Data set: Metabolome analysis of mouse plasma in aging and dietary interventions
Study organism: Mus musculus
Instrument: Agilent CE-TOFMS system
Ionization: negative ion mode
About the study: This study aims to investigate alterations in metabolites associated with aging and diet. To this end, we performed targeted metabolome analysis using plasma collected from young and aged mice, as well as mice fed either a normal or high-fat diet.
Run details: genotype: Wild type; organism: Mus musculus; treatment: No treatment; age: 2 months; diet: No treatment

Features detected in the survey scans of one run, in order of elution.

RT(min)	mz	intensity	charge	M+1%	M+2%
8.97	682.030	1.3e3	-	-	-
8.98	120.306	5.1e3	-	-	-
8.98	60.753	3.0e3	-	-	-
9.00	58.864	4.1e3	-	-	-
9.00	118.932	1.8e3	-	-	-
9.02	194.988	3.1e3	-	-	-
9.02	61.540	1.7e3	-	-	-
9.03	118.799	1.6e3	-	-	-
9.06	118.153	1.9e3	-	-	-
9.06	121.707	1.6e3	-	-	-
9.07	144.995	2.6e3	-	-	-
9.07	61.353	2.2e3	-	-	-
9.07	123.992	1.8e3	-	-	-
9.07	61.892	1.4e3	-	-	-
9.10	118.552	1.8e3	-	-	-
9.11	120.172	7.1e3	-	-	-
9.11	144.990	2.5e3	-	-	-
9.12	58.744	4.1e3	-	-	-
9.13	60.518	3.9e3	-	-	-
9.13	194.983	3.1e3	-	-	-
9.13	60.844	2.7e3	-	-	-
9.14	120.971	2.2e3	-	-	-
9.14	121.278	2.1e3	-	-	-
9.14	98.971	1.3e3	-	-	-
9.15	60.337	5.2e3	-	-	-
9.15	61.180	2.4e3	-	-	-
9.16	151.992	1.3e3	-	-	-
9.17	60.949	2.5e3	-	-	-
9.17	61.262	2.2e3	-	-	-
9.18	60.699	3.2e3	-	-	-
9.20	58.682	4.0e3	-	-	-
9.21	121.239	2.2e3	-	-	-
9.22	121.470	1.9e3	-	-	-
9.22	117.970	1.5e3	-	-	-
9.23	60.464	4.3e3	-	-	-
9.23	60.962	2.6e3	-	-	-
9.23	134.047	2.2e3	-	-	-
9.23	118.964	1.7e3	-	-	-
9.23	682.025	1.4e3	-	-	-
9.23	121.919	1.3e3	-	-	-
9.24	92.190	4.6e3	-	-	-
9.24	194.988	3.2e3	-	-	-
9.24	60.844	2.8e3	-	-	-
9.24	118.932	1.8e3	-	-	-
9.24	121.579	1.7e3	-	-	-
9.25	60.391	4.8e3	-	-	-
9.25	118.495	2.0e3	-	-	-
9.26	58.971	4.5e3	-	-	-
9.26	61.916	1.4e3	-	-	-
9.27	77.022	1.7e3	-	-	-
9.29	94.017	4.4e3	-	-	-
9.29	61.331	2.1e3	-	-	-
9.31	60.577	3.6e3	-	-	-
9.31	92.357	3.0e3	-	-	-
9.31	61.212	2.3e3	-	-	-
9.31	72.995	1.7e3	-	-	-
9.32	58.660	3.9e3	-	-	-
9.32	66.000	1.4e3	-	-	-
9.33	118.780	1.6e3	-	-	-
9.33	61.966	1.4e3	-	-	-
9.34	118.857	1.6e3	-	-	-
9.34	61.709	1.6e3	-	-	-
9.35	134.047	2.4e3	-	-	-
9.36	152.059	1.9e3	-	-	-
9.37	60.727	3.0e3	-	-	-
9.39	118.210	1.8e3	-	-	-
9.39	118.134	1.8e3	-	-	-
9.40	60.527	3.9e3	-	-	-
9.40	94.990	3.0e3	-	-	-
9.41	60.206	6.5e3	-	-	-
9.42	118.008	1.8e3	-	-	-
9.42	118.634	1.7e3	-	-	-
9.42	121.951	1.3e3	-	-	-
9.43	106.021	1.8e3	-	-	-
9.43	152.063	1.8e3	-	-	-
9.43	89.027	1.4e3	-	-	-
9.44	60.184	6.8e3	-	-	-
9.44	194.984	2.8e3	-	-	-
9.44	60.871	2.7e3	-	-	-
9.45	134.043	2.8e3	-	-	-
9.45	121.727	1.5e3	-	-	-
9.46	122.037	2.8e3	-	-	-
9.46	124.040	2.3e3	-	-	-
9.46	62.031	2.3e3	-	-	-
9.46	123.989	2.0e3	-	-	-
9.49	120.172	7.1e3	-	-	-
9.49	60.166	7.1e3	-	-	-
9.49	118.964	1.6e3	-	-	-
9.50	58.941	4.6e3	-	-	-
9.50	61.783	1.4e3	-	-	-
9.51	194.988	2.9e3	-	-	-
9.51	120.791	2.8e3	-	-	-
9.51	121.817	1.4e3	-	-	-
9.51	62.103	1.3e3	-	-	-
9.52	92.313	3.5e3	-	-	-
9.55	144.995	2.7e3	-	-	-
9.55	61.563	1.6e3	-	-	-
9.56	61.094	3.1e3	-	-	-
9.56	118.907	1.5e3	-	-	-
9.56	121.971	1.3e3	-	-	-
9.57	118.615	1.7e3	-	-	-
9.57	682.022	1.6e3	-	-	-
9.59	92.610	1.6e3	-	-	-
9.60	194.983	3.0e3	-	-	-
9.62	118.767	1.6e3	-	-	-
9.64	121.175	2.4e3	-	-	-
9.64	344.983	1.4e3	-	-	-
9.65	60.446	4.1e3	-	-	-
9.65	118.160	2.1e3	-	-	-
9.66	60.745	3.1e3	-	-	-
9.67	120.172	7.2e3	-	-	-
9.67	118.090	1.9e3	-	-	-
9.67	61.513	1.7e3	-	-	-
9.69	120.849	2.5e3	-	-	-
9.69	58.450	1.5e3	-	-	-
9.69	61.915	1.4e3	-	-	-
9.70	61.486	1.8e3	-	-	-
9.71	120.555	3.6e3	-	-	-
9.71	118.400	1.9e3	-	-	-
9.71	118.971	1.8e3	-	-	-
9.71	152.059	1.7e3	-	-	-
9.71	121.790	1.4e3	-	-	-
9.71	61.966	1.3e3	-	-	-
9.74	60.781	2.9e3	-	-	-
9.74	118.046	1.7e3	-	-	-
9.75	61.957	1.4e3	-	-	-
9.76	120.331	4.9e3	-	-	-
9.76	118.160	1.9e3	-	-	-
9.76	61.563	1.7e3	-	-	-
9.78	58.660	3.7e3	-	-	-
9.79	60.482	4.0e3	-	-	-
9.80	61.094	3.1e3	-	-	-
9.80	122.036	2.7e3	-	-	-
9.80	92.693	1.3e3	-	-	-
9.81	60.509	3.8e3	-	-	-
9.81	118.438	1.8e3	-	-	-
9.81	121.611	1.6e3	-	-	-
9.81	117.945	1.5e3	-	-	-
9.82	60.184	6.7e3	-	-	-
9.82	120.293	5.3e3	-	-	-
9.82	124.035	2.2e3	-	-	-
9.82	294.981	2.0e3	-	-	-
9.82	61.755	1.6e3	-	-	-
9.83	118.729	1.6e3	-	-	-
9.83	62.084	1.4e3	-	-	-
9.84	60.292	5.6e3	-	-	-
9.85	61.819	1.4e3	-	-	-
9.85	121.881	1.3e3	-	-	-
9.86	91.004	4.6e3	-	-	-
9.86	60.890	2.6e3	-	-	-
9.88	92.291	3.3e3	-	-	-
9.88	61.148	2.5e3	-	-	-
9.88	106.025	1.9e3	-	-	-
9.88	152.063	1.8e3	-	-	-
9.89	194.988	2.9e3	-	-	-
9.89	666.025	1.4e3	-	-	-
9.90	92.246	3.9e3	-	-	-
9.90	121.547	1.7e3	-	-	-
9.91	118.450	1.9e3	-	-	-
9.92	58.620	3.6e3	-	-	-
9.93	58.709	4.2e3	-	-	-
9.93	118.337	1.9e3	-	-	-
9.94	118.691	1.7e3	-	-	-
9.95	60.894	2.9e3	-	-	-
9.96	92.268	3.8e3	-	-	-
9.96	61.194	2.2e3	-	-	-
9.96	61.322	2.2e3	-	-	-
9.98	120.497	4.0e3	-	-	-
9.98	118.198	2.1e3	-	-	-
9.99	61.299	2.1e3	-	-	-
10.00	92.626	1.5e3	-	-	-
10.01	165.022	4.0e3	-	-	-
10.01	124.035	2.2e3	-	-	-
10.01	118.229	1.9e3	-	-	-
10.01	61.636	1.6e3	-	-	-
10.01	121.810	1.4e3	-	-	-
10.02	120.172	7.2e3	-	-	-
10.02	682.019	2.0e3	-	-	-
10.02	118.159	2.0e3	-	-	-
10.02	121.495	1.7e3	-	-	-
10.02	183.033	1.6e3	-	-	-
10.02	61.947	1.4e3	-	-	-
10.03	118.476	1.9e3	-	-	-
10.04	58.527	2.7e3	-	-	-
10.04	58.473	1.9e3	-	-	-
10.04	91.036	1.8e3	-	-	-
10.05	60.166	7.1e3	-	-	-
10.05	121.637	1.5e3	-	-	-
10.06	60.215	6.3e3	-	-	-
10.06	60.654	3.2e3	-	-	-
10.06	61.093	3.1e3	-	-	-
10.06	60.785	2.9e3	-	-	-
10.06	294.988	2.5e3	-	-	-
10.06	61.613	1.6e3	-	-	-
10.08	92.291	3.5e3	-	-	-
10.08	121.175	2.3e3	-	-	-
10.08	121.265	2.0e3	-	-	-
10.08	92.525	1.9e3	-	-	-
10.08	121.836	1.3e3	-	-	-
10.09	58.971	4.3e3	-	-	-
10.09	121.566	1.6e3	-	-	-
10.10	118.096	1.9e3	-	-	-
10.10	61.792	1.5e3	-	-	-
10.11	92.223	4.3e3	-	-	-
10.11	60.591	3.5e3	-	-	-
10.11	113.024	2.6e3	-	-	-
10.11	124.040	1.9e3	-	-	-
10.12	120.382	4.5e3	-	-	-
10.12	61.281	2.2e3	-	-	-
10.13	194.988	3.0e3	-	-	-
10.14	118.805	1.5e3	-	-	-
10.16	152.063	1.8e3	-	-	-
10.16	96.974	1.7e3	-	-	-
10.16	121.867	1.4e3	-	-	-
10.18	58.967	4.5e3	-	-	-
10.18	123.992	1.8e3	-	-	-
10.19	60.220	6.1e3	-	-	-
10.20	121.142	2.8e3	-	-	-
10.20	60.944	2.5e3	-	-	-
10.20	118.729	1.6e3	-	-	-
10.20	61.732	1.5e3	-	-	-
10.21	294.981	2.1e3	-	-	-
10.21	61.618	1.7e3	-	-	-
10.22	120.567	3.7e3	-	-	-
10.22	118.615	1.7e3	-	-	-
10.22	118.932	1.7e3	-	-	-
10.22	682.022	1.6e3	-	-	-
10.22	61.705	1.6e3	-	-	-
10.23	60.184	6.4e3	-	-	-
10.23	61.089	3.0e3	-	-	-
10.23	61.874	1.4e3	-	-	-
10.23	682.029	1.3e3	-	-	-
10.24	60.754	3.0e3	-	-	-
10.24	62.103	1.4e3	-	-	-
10.24	121.829	1.4e3	-	-	-
10.26	62.027	2.9e3	-	-	-
10.26	94.991	2.5e3	-	-	-
10.28	61.308	2.1e3	-	-	-
10.28	121.867	1.4e3	-	-	-
10.29	120.172	7.1e3	-	-	-
10.29	61.627	1.5e3	-	-	-
10.30	58.838	4.3e3	-	-	-
10.30	58.918	3.9e3	-	-	-
10.30	60.903	2.6e3	-	-	-
10.30	92.430	2.4e3	-	-	-
10.30	124.031	1.8e3	-	-	-
10.30	121.470	1.8e3	-	-	-
10.31	294.987	2.3e3	-	-	-
10.31	67.970	1.3e3	-	-	-
10.33	60.930	2.4e3	-	-	-
10.34	120.957	2.4e3	-	-	-
10.34	121.181	2.3e3	-	-	-
10.35	92.492	2.1e3	-	-	-
10.35	61.805	1.5e3	-	-	-
10.38	121.778	1.6e3	-	-	-
10.39	77.022	2.0e3	-	-	-
10.39	61.517	1.7e3	-	-	-
10.40	60.400	4.6e3	-	-	-
10.40	58.775	4.0e3	-	-	-
10.40	121.354	1.8e3	-	-	-
10.41	124.040	2.0e3	-	-	-
10.41	61.846	1.5e3	-	-	-
10.42	118.602	1.8e3	-	-	-
10.42	92.637	1.7e3	-	-	-
10.43	118.856	1.5e3	-	-	-
10.44	275.021	4.1e3	-	-	-
10.45	61.094	3.0e3	-	-	-
10.45	75.980	2.3e3	-	-	-
10.47	120.894	2.5e3	-	-	-
10.47	121.386	2.0e3	-	-	-
10.47	121.611	1.7e3	-	-	-
10.47	72.996	1.4e3	-	-	-
10.48	134.043	3.0e3	-	-	-
10.48	106.024	2.0e3	-	-	-
10.48	118.780	1.6e3	-	-	-
10.49	119.948	7.0e3	-	-	-
10.49	120.319	4.9e3	-	-	-
10.49	194.993	3.0e3	-	-	-
10.49	73.030	1.9e3	-	-	-
10.49	117.977	1.5e3	-	-	-
10.50	152.062	1.9e3	-	-	-
10.51	58.937	4.4e3	-	-	-
10.51	61.157	2.5e3	-	-	-
10.51	294.981	1.9e3	-	-	-
10.52	61.636	1.6e3	-	-	-
10.52	66.000	1.5e3	-	-	-
10.53	61.700	1.4e3	-	-	-
10.54	120.503	4.0e3	-	-	-
10.54	121.701	1.4e3	-	-	-
10.55	60.962	2.5e3	-	-	-
10.57	120.408	4.2e3	-	-	-
10.57	121.406	1.9e3	-	-	-
10.58	58.651	4.0e3	-	-	-
10.58	61.093	3.3e3	-	-	-
10.58	121.585	1.7e3	-	-	-
10.58	61.737	1.6e3	-	-	-
10.58	121.887	1.3e3	-	-	-
10.58	122.124	1.3e3	-	-	-
10.59	61.910	1.3e3	-	-	-
10.60	75.980	2.3e3	-	-	-
10.60	123.993	1.8e3	-	-	-
10.60	682.027	1.6e3	-	-	-
10.61	194.988	3.0e3	-	-	-
10.62	121.765	1.4e3	-	-	-
10.62	62.094	1.4e3	-	-	-
10.65	121.637	1.5e3	-	-	-
10.67	60.202	6.1e3	-	-	-
10.67	60.482	4.1e3	-	-	-
10.67	58.598	3.5e3	-	-	-
10.67	60.713	3.2e3	-	-	-
10.68	120.306	5.0e3	-	-	-
10.68	58.900	4.1e3	-	-	-
10.68	144.995	2.3e3	-	-	-
10.68	94.990	2.3e3	-	-	-
10.70	60.690	3.2e3	-	-	-
10.71	61.463	1.8e3	-	-	-
10.72	61.340	2.0e3	-	-	-
10.72	61.445	1.9e3	-	-	-
10.73	60.166	6.9e3	-	-	-
10.73	72.995	1.4e3	-	-	-
10.74	58.851	4.0e3	-	-	-
10.74	121.252	2.2e3	-	-	-
10.74	92.469	2.1e3	-	-	-
10.74	61.837	1.4e3	-	-	-
10.75	121.348	2.2e3	-	-	-
10.75	61.531	1.8e3	-	-	-
10.75	682.019	1.5e3	-	-	-
10.75	344.983	1.4e3	-	-	-
10.77	123.991	2.3e3	-	-	-
10.77	121.437	1.9e3	-	-	-
10.78	152.063	1.7e3	-	-	-
10.79	120.433	4.2e3	-	-	-
10.79	121.406	1.8e3	-	-	-
10.80	61.113	3.0e3	-	-	-
10.80	121.226	2.2e3	-	-	-
10.80	61.417	1.9e3	-	-	-
10.80	61.554	1.7e3	-	-	-
10.81	61.344	2.0e3	-	-	-
10.81	118.021	1.7e3	-	-	-
10.81	61.787	1.5e3	-	-	-
10.82	118.958	1.7e3	-	-	-
10.83	120.382	4.6e3	-	-	-
10.83	92.358	2.8e3	-	-	-
10.83	60.958	2.5e3	-	-	-
10.84	61.240	2.1e3	-	-	-
10.84	152.059	1.7e3	-	-	-
10.84	121.611	1.7e3	-	-	-
10.86	121.136	2.7e3	-	-	-
10.87	120.932	2.4e3	-	-	-
10.87	106.024	1.9e3	-	-	-
10.87	61.869	1.4e3	-	-	-
10.87	62.195	1.3e3	-	-	-
10.88	682.021	1.5e3	1	53	-
10.89	92.313	3.3e3	-	-	-
10.90	60.468	4.2e3	-	-	-
10.90	60.536	3.8e3	-	-	-
10.91	60.686	3.2e3	-	-	-
10.91	118.856	1.5e3	-	-	-
10.91	121.880	1.4e3	-	-	-
10.93	118.901	1.6e3	-	-	-
10.93	344.977	1.5e3	-	-	-
10.96	58.918	4.2e3	-	-	-
10.97	152.059	1.7e3	-	-	-
10.98	59.954	7.3e3	-	-	-
10.98	58.766	4.0e3	-	-	-
10.98	118.837	1.6e3	-	-	-
10.98	65.998	1.3e3	-	-	-
11.00	121.354	1.9e3	-	-	-
11.00	118.729	1.6e3	-	-	-
11.00	92.632	1.6e3	-	-	-
11.01	119.987	6.0e3	-	-	-
11.01	94.016	5.2e3	-	-	-
11.01	60.817	2.9e3	-	-	-
11.02	92.335	3.2e3	-	-	-
11.03	134.044	2.8e3	-	-	-
11.03	294.981	2.3e3	-	-	-
11.03	118.958	1.5e3	-	-	-
11.03	62.153	1.3e3	-	-	-
11.04	122.036	2.5e3	-	-	-
11.04	294.988	2.2e3	-	-	-
11.04	106.021	2.1e3	-	-	-
11.06	62.028	2.3e3	-	-	-
11.07	60.184	6.7e3	-	-	-
11.07	118.059	1.8e3	-	-	-
11.07	121.572	1.6e3	-	-	-
11.07	121.842	1.3e3	-	-	-
11.09	58.971	4.4e3	-	-	-
11.10	58.838	4.3e3	-	-	-
11.10	61.627	1.5e3	-	-	-
11.11	142.979	2.5e3	-	-	-
11.11	62.282	1.3e3	-	-	-
11.12	119.987	6.2e3	-	-	-
11.12	66.000	1.4e3	-	-	-
11.14	60.165	7.3e3	-	-	-
11.14	60.265	5.5e3	-	-	-
11.14	61.235	2.2e3	-	-	-
11.16	58.909	4.3e3	-	-	-
11.16	67.968	1.3e3	-	-	-
11.18	131.036	3.3e3	-	-	-
11.18	122.041	2.7e3	-	-	-
